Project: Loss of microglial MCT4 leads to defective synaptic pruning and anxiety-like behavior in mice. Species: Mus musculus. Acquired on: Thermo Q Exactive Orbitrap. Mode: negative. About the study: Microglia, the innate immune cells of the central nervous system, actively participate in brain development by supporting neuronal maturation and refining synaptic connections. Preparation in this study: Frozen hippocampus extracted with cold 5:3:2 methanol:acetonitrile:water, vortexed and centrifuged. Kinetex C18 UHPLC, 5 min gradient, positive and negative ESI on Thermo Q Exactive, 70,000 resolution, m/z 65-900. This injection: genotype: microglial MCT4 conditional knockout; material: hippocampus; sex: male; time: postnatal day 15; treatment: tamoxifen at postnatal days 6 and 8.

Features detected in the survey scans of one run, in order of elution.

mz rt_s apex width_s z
79.029 67 6.7e3 37 -
116.053 67 5.4e3 40 -
160.050 67 4.6e3 8 -
112.014 67 4.6e3 11 -
192.919 67 4.4e3 19 -
204.983 67 4.0e3 18 -
248.909 67 3.6e3 19 -
276.874 67 3.4e3 8 -
114.037 67 3.2e3 3 -
129.018 68 8.1e3 6 -
127.013 68 6.6e3 53 -
94.982 68 4.7e3 21 -
98.034 68 1.5e4 54 -
115.013 68 9.7e3 38 -
110.023 68 9.4e3 41 -
154.974 68 6.1e3 36 -
124.039 68 6.0e3 20 -
244.982 68 4.2e3 20 -
202.977 68 3.5e3 12 -
218.925 68 3.3e3 5 -
168.947 69 4.3e4 41 -
121.039 69 2.9e4 21 -
154.946 69 2.1e4 49 -
96.008 69 1.9e4 41 -
138.066 69 1.1e4 23 -
180.921 69 1.1e4 35 -
164.938 69 7.2e3 34 -
145.051 69 6.3e3 27 -
108.055 69 5.1e3 31 -
213.907 69 4.8e3 6 -
153.029 69 4.7e3 9 -
252.925 69 4.6e3 5 -
184.949 69 3.3e3 3 -
114.029 69 3.2e3 5 -
136.890 69 4.2e4 34 -
135.893 69 1.5e4 35 -
192.910 69 9.4e3 28 -
188.962 69 3.7e3 6 -
94.039 69 3.5e3 10 -
136.039 69 3.4e3 4 -
83.032 69 3.3e3 3 -
229.998 70 7.1e3 33 -
198.953 70 5.2e3 45 -
137.890 70 5.4e3 39 -
122.958 70 3.7e3 9 -
91.920 70 3.5e3 10 -
143.914 70 3.0e3 5 -
100.998 71 8.2e4 2 -
109.003 71 6.0e3 14 -
175.061 71 4.9e3 12 -
98.954 71 4.2e3 16 -
92.032 71 4.2e3 19 -
93.027 71 4.1e3 6 -
163.966 72 3.1e3 7 -
129.065 72 3.0e3 3 -
166.983 73 8.9e3 43 -
116.931 73 5.3e3 6 -
169.086 73 4.3e3 27 -
160.050 73 4.0e3 4 -
134.895 73 3.7e3 4 -
308.045 73 3.7e3 5 -
238.912 73 3.6e3 4 -
185.081 73 3.3e3 7 -
202.996 73 3.1e3 7 -
232.058 74 9.2e3 10 -
184.937 74 8.9e3 47 -
204.063 74 7.4e3 4 -
164.968 74 6.7e3 6 -
67.029 74 5.1e3 50 -
187.918 74 4.8e3 36 -
130.094 74 4.4e3 12 -
108.019 74 3.2e4 53 -
99.924 74 1.2e4 55 -
294.029 74 4.1e3 7 -
173.056 74 3.9e3 15 -
161.011 74 3.5e3 9 -
175.963 74 3.3e3 11 -
182.056 74 3.2e3 4 -
156.040 74 3.0e3 5 -
132.980 75 8.9e4 4 -
86.023 75 8.6e4 59 -
103.002 75 1.9e4 36 -
132.922 75 1.4e4 49 -
76.986 75 1.2e4 18 -
169.061 75 1.1e4 40 -
226.927 75 9.9e3 36 -
157.061 75 8.7e3 56 -
129.018 75 7.5e3 7 -
110.043 75 7.1e3 52 -
170.905 75 6.0e3 42 -
118.941 75 5.8e3 39 -
126.018 75 5.4e3 49 -
199.133 75 4.6e3 5 -
194.923 75 4.0e3 11 -
168.988 75 4.0e3 11 -
225.061 75 3.2e3 4 -
323.920 75 3.0e3 5 -
84.989 75 9.6e4 34 -
82.028 75 7.3e4 56 -
113.034 75 5.9e4 51 -
85.003 75 5.6e4 49 -
107.024 75 4.4e4 53 -
84.007 75 3.7e4 54 -
90.018 75 1.3e4 49 -
172.885 75 1.3e4 41 -
65.997 75 1.0e4 40 -
88.986 75 9.8e3 37 -
166.061 75 8.4e3 39 -
200.880 75 8.0e3 40 -
212.916 75 5.9e3 41 -
240.870 75 5.7e3 37 -
96.055 75 5.2e3 22 -
190.967 75 4.2e3 7 -
146.994 75 4.2e3 12 -
280.920 75 3.3e3 4 -
99.055 75 3.2e3 9 -
170.056 75 3.0e3 6 -
210.921 76 1.2e4 42 -
112.039 76 1.1e4 60 -
112.003 76 4.7e3 40 -
238.869 76 4.3e3 23 -
167.019 76 3.6e3 3 -
226.948 76 4.5e3 23 -
237.871 76 3.9e3 22 -
132.980 77 8.2e4 2 -
158.938 77 1.1e4 37 -
130.061 77 5.2e3 13 -
213.185 78 4.1e3 13 -
171.019 78 4.0e3 6 -
125.059 78 3.6e3 4 -
160.050 78 3.4e3 5 -
136.039 78 3.3e3 3 -
111.044 78 3.3e3 7 -
98.023 79 9.8e4 24 -
138.029 79 9.0e3 38 -
160.060 79 4.9e3 10 -
184.949 79 3.9e3 24 -
114.029 79 3.5e3 5 -
134.938 79 3.0e3 6 -
72.991 79 2.7e4 54 -
73.015 79 9.6e3 45 -
190.929 80 3.8e3 32 -
136.990 80 3.1e3 14 -
175.995 81 6.1e3 47 -
252.925 81 3.3e3 9 -
173.956 81 9.3e3 48 -
196.935 81 4.2e3 16 -
170.056 81 3.7e3 5 -
122.974 81 3.2e3 3 -
168.910 82 1.7e4 40 -
252.969 82 9.3e3 44 -
156.000 82 8.4e3 51 -
80.000 82 3.8e3 14 -
112.014 82 3.3e3 7 -
156.942 82 1.7e4 43 -
142.995 82 3.0e3 4 -
69.016 83 7.4e3 52 -
287.088 83 5.8e3 8 -
104.983 83 4.0e3 13 -
206.949 83 3.4e3 15 -
143.914 83 3.3e3 12 -
132.980 83 9.4e4 22 -
96.959 83 7.1e4 46 -
150.937 83 2.1e4 39 -
169.907 83 1.8e4 42 -
241.082 83 1.5e4 10 -
74.992 83 1.5e4 21 -
229.929 83 9.8e3 42 -
211.918 83 8.7e3 51 -
200.968 83 6.8e3 24 -
188.979 83 4.4e3 30 -
173.997 83 4.2e3 9 -
185.081 83 4.2e3 3 -
104.985 83 4.1e3 13 -
202.996 83 3.7e3 4 -
275.929 83 3.5e3 5 -
301.104 83 3.3e3 3 -
153.029 83 3.2e3 16 -
136.948 83 3.2e3 5 -
147.066 83 3.0e3 3 -
222.976 84 3.8e4 25 -
224.973 84 7.8e3 21 -
276.955 84 3.8e3 4 -
285.083 84 3.6e3 10 -
178.902 84 3.0e3 5 -
134.959 84 1.1e4 22 -
73.039 84 9.6e3 48 -
118.927 84 4.6e3 4 -
164.943 84 4.3e3 10 -
131.035 84 4.1e3 6 -
240.932 84 4.0e3 20 -
218.967 84 3.7e3 5 -
157.050 84 3.0e3 4 -
194.981 85 1.4e4 21 -
214.896 85 5.2e3 36 -
108.044 85 4.0e3 8 -
142.061 85 3.6e3 7 -
194.960 85 3.5e3 18 -
192.948 85 3.3e3 12 -
159.014 85 3.5e4 25 1
